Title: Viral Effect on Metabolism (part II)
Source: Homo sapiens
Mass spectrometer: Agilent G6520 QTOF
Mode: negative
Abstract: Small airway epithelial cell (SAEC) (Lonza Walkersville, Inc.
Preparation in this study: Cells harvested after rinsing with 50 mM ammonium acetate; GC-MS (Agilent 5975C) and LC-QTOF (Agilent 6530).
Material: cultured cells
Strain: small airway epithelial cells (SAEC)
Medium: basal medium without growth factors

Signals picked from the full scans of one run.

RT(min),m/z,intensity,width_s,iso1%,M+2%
8.16,325.020,2.2e3,21,-,-
8.20,253.217,2.9e3,226,-,-
8.21,255.027,2.0e3,101,-,-
8.23,275.104,1.7e3,19,-,-
8.23,444.974,1.7e3,15,-,-
8.25,230.988,3.6e3,183,-,-
8.31,394.974,1.8e3,224,-,-
8.36,325.023,2.2e3,7,-,-
8.46,280.984,3.0e3,250,-,-
8.48,194.938,1.7e3,15,-,-
8.63,281.250,2.1e3,9,-,-
8.70,325.020,3.2e3,45,-,-
8.70,339.033,2.4e3,97,-,-
8.70,232.924,2.1e3,35,-,-
8.70,345.088,1.7e3,88,-,-
8.71,261.057,2.1e3,44,-,-
8.73,249.028,6.5e3,262,-,-
8.73,274.053,2.9e3,281,-,-
8.75,247.046,1.2e4,237,-,-
8.75,248.047,1.8e3,14,-,-
8.78,233.001,2.6e3,14,21,-
8.90,232.923,1.9e3,132,-,-
8.98,209.069,2.4e3,155,-,-
9.15,325.019,2.8e3,36,-,-
9.35,115.076,1.7e3,158,-,-
9.51,325.019,2.7e3,78,-,-
9.61,330.982,2.1e3,12,-,-
9.71,237.091,4.3e3,17,-,-
9.98,330.983,1.9e3,14,-,-
10.10,235.181,1.8e3,189,-,-
10.13,248.049,1.7e3,15,-,-
10.43,330.981,1.8e3,25,-,-
10.63,339.032,1.8e3,335,-,-
10.75,325.020,2.4e3,125,-,-
10.78,116.962,3.9e3,229,-,-
10.80,255.027,2.0e3,112,-,-
10.91,230.990,2.2e3,14,-,-
10.96,180.993,1.9e3,54,-,-
11.03,330.982,1.7e3,20,-,-
11.10,59.014,5.6e3,574,-,-
11.13,255.026,2.2e3,103,-,-
11.16,257.046,1.8e3,88,-,-
11.18,176.983,3.4e3,106,-,-
11.23,141.016,1.2e4,248,-,-
11.28,194.939,1.8e3,150,-,-
11.30,188.939,7.2e3,106,-,-
11.38,249.031,4.2e3,82,-,-
11.41,122.967,7.8e3,159,-,-
11.45,204.913,5.1e3,167,-,-
11.50,274.053,2.2e3,232,-,-
11.58,98.952,1.8e3,131,-,-
11.58,280.983,1.7e3,23,-,-
11.63,982.995,2.9e4,4,-,-
11.63,880.022,5.7e3,1072,24,-
11.63,119.136,1.7e3,89,-,-
11.68,459.308,1.7e3,46,-,-
11.70,982.993,9.1e4,4,21,-
11.70,805.985,6.5e4,4,16,2
11.70,966.997,5.3e4,4,20,3
11.70,966.000,3.2e4,4,-,-
11.70,1033.987,2.4e4,4,21,-
11.70,955.970,1.8e4,4,19,33
11.70,996.011,1.6e4,4,20,-
11.70,1040.038,1.6e4,4,27,-
11.70,1176.236,1.6e4,4,34,-
11.70,253.216,5.2e3,4,-,-
11.70,281.248,3.2e3,5,-,-
11.70,882.994,3.2e3,5,-,-
11.70,337.233,2.9e3,4,-,-
11.70,311.168,2.8e3,7,-,-
11.70,261.059,2.3e3,4,-,-
11.70,269.246,2.0e3,4,-,-
11.71,230.988,2.0e3,44,-,-
11.71,202.054,1.8e3,160,-,-
11.80,180.992,1.8e3,28,-,-
12.18,174.059,2.1e3,359,-,-
12.34,230.988,1.8e3,39,-,-
12.46,432.263,1.7e3,89,-,-
12.49,180.991,1.8e3,37,-,-
12.53,470.254,1.7e3,228,-,-
12.89,487.281,2.3e3,228,-,-
12.93,249.028,3.5e3,29,-,-
12.98,435.287,1.8e3,21,-,-
12.98,489.288,1.7e3,15,49,-
13.04,391.247,1.8e3,19,-,-
13.09,416.268,3.8e3,290,-,-
13.14,227.201,1.9e3,125,-,-
13.24,138.941,4.7e3,284,-,-
13.24,249.025,3.3e3,26,-,-
13.24,414.252,1.7e3,267,-,-
13.33,473.283,2.2e3,173,-,-
13.48,408.280,1.9e3,81,-,-
13.53,607.383,2.7e3,564,44,-
13.54,514.299,2.1e3,154,-,-
13.56,253.020,4.0e3,178,-,-
13.58,249.022,3.2e3,5,-,-
13.61,463.291,1.8e3,33,-,-
13.68,459.310,2.9e3,480,-,-
13.69,489.282,1.9e3,44,-,-
13.71,955.972,4.0e3,4,-,-
